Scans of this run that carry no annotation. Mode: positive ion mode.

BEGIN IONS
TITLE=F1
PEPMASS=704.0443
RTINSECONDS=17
602.027 8
643.919 4
644.011 100
645.013 13
END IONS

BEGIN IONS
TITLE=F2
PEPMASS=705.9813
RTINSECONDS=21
582.008 4
602.020 12
603.015 3
622.027 10
644.012 100
645.014 13
705.982 21
END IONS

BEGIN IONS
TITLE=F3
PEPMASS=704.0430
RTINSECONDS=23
602.025 11
644.012 100
645.014 12
END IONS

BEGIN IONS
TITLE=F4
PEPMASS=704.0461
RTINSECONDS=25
582.012 3
602.020 4
644.010 100
645.015 13
685.979 4
END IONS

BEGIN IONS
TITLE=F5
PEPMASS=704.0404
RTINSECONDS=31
602.017 6
644.012 100
645.017 17
646.011 4
END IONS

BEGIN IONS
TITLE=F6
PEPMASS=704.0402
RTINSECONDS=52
602.025 8
622.033 4
644.010 100
645.015 15
END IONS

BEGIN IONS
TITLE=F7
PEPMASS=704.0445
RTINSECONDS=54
602.022 13
643.928 4
644.012 100
645.011 13
685.978 3
END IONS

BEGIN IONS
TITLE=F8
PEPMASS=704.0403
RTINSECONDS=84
602.022 7
622.023 3
644.011 100
645.013 11
646.023 3
END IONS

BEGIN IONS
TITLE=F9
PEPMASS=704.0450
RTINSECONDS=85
602.019 6
643.949 6
644.009 100
645.008 12
685.983 4
END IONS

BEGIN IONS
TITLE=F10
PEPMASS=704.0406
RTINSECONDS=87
602.022 9
622.034 4
644.011 100
645.017 16
646.016 8
685.967 3
END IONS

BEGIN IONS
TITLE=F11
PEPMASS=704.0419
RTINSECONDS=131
602.021 7
644.010 100
645.015 13
END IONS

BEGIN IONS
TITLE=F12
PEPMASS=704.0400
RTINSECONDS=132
84.082 3
582.019 3
602.024 11
622.030 5
644.011 100
645.012 14
685.974 4
END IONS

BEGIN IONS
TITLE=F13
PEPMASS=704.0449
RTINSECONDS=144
601.975 4
602.029 11
644.013 100
645.009 12
685.966 6
END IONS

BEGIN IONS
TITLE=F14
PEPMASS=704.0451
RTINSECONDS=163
602.024 11
644.011 100
644.968 3
645.024 9
END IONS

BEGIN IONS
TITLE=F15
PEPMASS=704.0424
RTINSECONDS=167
493.773 3
602.017 9
644.011 100
645.016 16
685.970 3
END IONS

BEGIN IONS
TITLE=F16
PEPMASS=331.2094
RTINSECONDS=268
194.917 4
269.923 3
329.193 12
331.209 100
END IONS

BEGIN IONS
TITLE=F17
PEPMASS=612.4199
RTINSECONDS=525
612.415 100
612.915 67
END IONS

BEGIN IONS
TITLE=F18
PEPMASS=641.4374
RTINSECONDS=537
117.090 7
175.134 6
641.435 100
END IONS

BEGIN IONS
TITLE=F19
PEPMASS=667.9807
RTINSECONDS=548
117.090 71
175.130 100
END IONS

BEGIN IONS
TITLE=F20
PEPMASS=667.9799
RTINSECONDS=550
117.090 84
175.132 100
233.176 73
END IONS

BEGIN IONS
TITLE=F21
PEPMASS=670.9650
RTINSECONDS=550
175.133 7
669.450 9
670.959 100
END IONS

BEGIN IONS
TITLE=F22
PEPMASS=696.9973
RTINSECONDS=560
117.092 84
175.131 100
END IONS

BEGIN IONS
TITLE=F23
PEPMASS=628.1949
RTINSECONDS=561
73.048 6
223.063 53
224.064 10
225.044 21
266.998 8
281.050 17
282.049 7
285.008 34
286.011 9
297.083 11
299.062 45
300.062 14
341.016 7
355.071 100
356.070 30
357.068 18
359.028 22
360.031 6
371.102 21
372.102 11
373.086 6
429.088 10
END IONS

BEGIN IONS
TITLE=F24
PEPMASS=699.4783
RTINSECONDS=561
117.089 7
175.131 5
699.478 100
END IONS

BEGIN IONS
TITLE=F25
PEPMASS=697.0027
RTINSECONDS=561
117.092 100
175.133 94
END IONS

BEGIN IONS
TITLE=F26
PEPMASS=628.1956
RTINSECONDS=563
73.048 11
149.044 7
223.063 57
224.064 14
225.043 25
266.999 12
281.051 13
285.008 32
286.009 9
297.082 7
299.061 47
300.063 14
301.061 9
341.019 7
355.070 100
356.070 32
357.068 18
359.029 21
360.029 7
371.101 18
372.102 7
429.090 8
END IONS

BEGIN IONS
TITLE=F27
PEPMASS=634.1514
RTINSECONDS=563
223.062 21
224.062 26
225.063 14
226.055 8
227.043 11
285.007 13
286.011 11
287.005 26
288.015 9
299.062 11
300.064 20
301.058 23
355.070 15
356.069 25
357.068 49
358.068 37
359.071 14
361.030 12
372.099 9
373.095 9
374.094 11
634.152 100
END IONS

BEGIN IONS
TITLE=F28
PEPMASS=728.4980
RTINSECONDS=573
117.092 7
175.132 8
233.175 5
728.500 100
END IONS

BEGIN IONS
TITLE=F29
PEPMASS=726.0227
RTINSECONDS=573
117.090 100
175.129 73
233.174 38
END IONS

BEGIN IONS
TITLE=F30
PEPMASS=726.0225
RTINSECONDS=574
117.089 100
175.132 85
233.174 47
END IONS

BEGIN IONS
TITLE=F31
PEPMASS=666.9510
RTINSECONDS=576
87.045 100
145.088 13
203.128 28
646.423 18
646.934 24
END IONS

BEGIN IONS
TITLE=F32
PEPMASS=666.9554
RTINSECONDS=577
87.045 100
203.125 45
417.240 21
646.430 22
END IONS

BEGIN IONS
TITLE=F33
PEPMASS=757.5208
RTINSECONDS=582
117.092 8
175.132 9
186.127 6
244.168 5
757.522 100
END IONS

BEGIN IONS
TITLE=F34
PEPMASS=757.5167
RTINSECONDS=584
117.092 13
175.131 9
233.172 4
757.519 100
END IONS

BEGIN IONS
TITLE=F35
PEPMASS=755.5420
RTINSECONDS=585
117.091 100
140.069 29
175.133 61
186.122 50
END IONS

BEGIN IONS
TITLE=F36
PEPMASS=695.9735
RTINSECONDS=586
87.044 100
117.088 20
203.129 44
261.169 17
675.439 30
675.956 16
END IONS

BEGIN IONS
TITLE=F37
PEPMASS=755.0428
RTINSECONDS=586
115.075 60
117.092 100
175.134 75
186.127 46
END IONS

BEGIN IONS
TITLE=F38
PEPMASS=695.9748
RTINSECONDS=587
87.044 100
117.090 15
184.889 12
200.124 12
203.127 27
233.174 16
675.448 13
675.958 32
END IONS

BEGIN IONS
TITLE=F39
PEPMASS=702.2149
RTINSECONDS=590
73.049 8
149.045 9
223.063 39
225.042 12
266.999 8
281.050 11
285.010 31
297.084 12
299.062 42
300.061 8
341.020 12
355.069 100
356.071 34
357.069 12
359.028 30
360.029 13
371.103 20
372.105 8
429.086 19
698.453 12
698.954 34
699.462 20
END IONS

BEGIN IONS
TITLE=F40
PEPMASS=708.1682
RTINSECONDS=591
184.891 6
223.062 11
225.062 6
285.011 6
286.013 6
299.063 14
300.060 6
301.059 15
356.074 13
357.066 18
358.066 9
360.030 6
373.101 7
432.081 8
705.462 9
706.476 13
708.171 100
END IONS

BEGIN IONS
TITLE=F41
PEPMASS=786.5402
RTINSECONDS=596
117.088 8
175.131 5
186.126 5
233.173 6
291.218 3
786.542 100
END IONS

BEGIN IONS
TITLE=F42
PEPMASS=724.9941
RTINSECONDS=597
87.044 100
117.090 8
145.088 12
200.119 11
203.129 13
233.176 10
261.172 8
475.295 8
704.470 10
704.979 16
END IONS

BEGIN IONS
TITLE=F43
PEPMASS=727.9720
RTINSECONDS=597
87.043 16
203.127 7
704.459 6
704.980 5
705.471 6
727.974 100
END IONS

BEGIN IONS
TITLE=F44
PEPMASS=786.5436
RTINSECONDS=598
117.090 4
175.133 10
186.124 8
215.144 4
233.175 5
291.210 4
389.250 6
786.545 100
END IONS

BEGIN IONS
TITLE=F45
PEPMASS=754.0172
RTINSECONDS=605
87.045 100
145.086 13
158.963 14
175.132 16
203.130 48
261.172 19
533.333 15
733.490 18
734.492 16
751.474 19
END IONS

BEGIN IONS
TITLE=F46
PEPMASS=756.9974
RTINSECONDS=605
87.044 24
200.123 6
203.130 9
261.173 6
756.996 100
END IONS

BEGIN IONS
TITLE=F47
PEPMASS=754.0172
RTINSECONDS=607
87.044 100
117.089 27
200.121 20
203.126 39
707.452 20
733.491 33
734.002 16
751.488 16
751.534 15
END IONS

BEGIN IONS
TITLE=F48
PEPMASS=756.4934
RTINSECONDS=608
87.044 18
117.090 5
145.084 3
261.172 5
341.194 5
733.502 4
756.495 100
END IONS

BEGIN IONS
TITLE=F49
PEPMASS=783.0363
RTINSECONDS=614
87.045 100
200.120 12
203.128 20
261.167 10
763.519 11
END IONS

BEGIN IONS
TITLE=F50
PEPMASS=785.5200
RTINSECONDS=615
87.045 21
145.086 3
175.137 3
200.119 5
203.129 7
359.209 3
417.248 3
475.289 4
487.325 3
783.039 3
783.545 4
783.874 5
785.514 100
END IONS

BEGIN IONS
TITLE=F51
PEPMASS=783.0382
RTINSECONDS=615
87.045 100
145.087 17
175.131 16
200.122 23
203.128 15
261.170 15
417.243 13
457.280 15
649.419 18
779.490 14
END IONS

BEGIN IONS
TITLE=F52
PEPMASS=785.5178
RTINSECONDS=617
87.045 17
203.128 5
533.327 3
782.193 9
783.187 9
783.543 3
783.884 3
785.516 100
END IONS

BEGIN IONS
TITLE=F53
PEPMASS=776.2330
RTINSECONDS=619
87.045 7
149.044 7
223.063 32
225.043 8
266.997 7
281.053 10
285.010 13
297.081 11
299.061 36
300.061 7
301.064 7
341.018 6
355.070 100
356.069 32
357.068 18
359.029 36
360.028 10
371.099 21
372.101 11
373.096 9
429.090 20
445.123 7
END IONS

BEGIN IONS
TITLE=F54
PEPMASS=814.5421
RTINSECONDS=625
87.044 22
117.092 5
145.087 3
203.128 11
814.537 100
END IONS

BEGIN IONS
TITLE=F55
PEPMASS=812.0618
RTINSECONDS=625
87.044 100
117.093 21
203.125 31
261.171 12
319.213 13
341.195 14
533.324 11
792.038 14
END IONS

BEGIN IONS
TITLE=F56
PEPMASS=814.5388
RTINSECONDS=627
87.045 19
145.078 3
200.123 5
203.128 5
812.057 3
814.539 100
END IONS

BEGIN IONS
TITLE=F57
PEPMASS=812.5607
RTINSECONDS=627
87.045 100
175.132 12
200.122 14
203.128 36
204.131 11
229.137 13
233.169 11
261.168 16
417.243 19
475.292 13
END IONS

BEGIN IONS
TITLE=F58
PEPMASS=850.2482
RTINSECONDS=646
149.045 8
167.053 13
223.063 28
224.066 14
225.043 11
281.048 12
285.008 14
299.061 38
300.061 12
341.019 10
355.071 100
356.069 28
357.070 13
359.029 28
360.030 13
371.101 36
372.102 10
373.088 10
429.088 22
430.091 13
445.121 13
446.124 8
END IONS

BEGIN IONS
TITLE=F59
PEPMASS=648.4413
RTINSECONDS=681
107.966 5
117.089 6
158.964 10
218.921 6
226.949 16
646.934 6
648.444 100
END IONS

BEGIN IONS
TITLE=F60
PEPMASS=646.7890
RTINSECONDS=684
87.045 56
158.964 100
162.998 34
175.131 56
184.883 31
226.950 48
233.172 27
632.081 31
END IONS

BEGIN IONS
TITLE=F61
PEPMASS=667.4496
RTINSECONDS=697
87.043 8
90.978 8
117.091 6
158.943 7
158.964 41
200.121 6
226.916 9
226.951 100
227.956 10
294.939 6
568.874 6
667.450 100
END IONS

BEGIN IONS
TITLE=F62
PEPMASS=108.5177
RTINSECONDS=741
57.936 10
72.939 25
86.010 5
87.005 23
90.948 34
97.012 9
97.954 6
99.947 100
100.944 6
101.950 10
102.956 6
106.015 6
END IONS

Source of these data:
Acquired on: maXis
Method: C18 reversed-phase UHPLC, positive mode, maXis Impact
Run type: blank
Project: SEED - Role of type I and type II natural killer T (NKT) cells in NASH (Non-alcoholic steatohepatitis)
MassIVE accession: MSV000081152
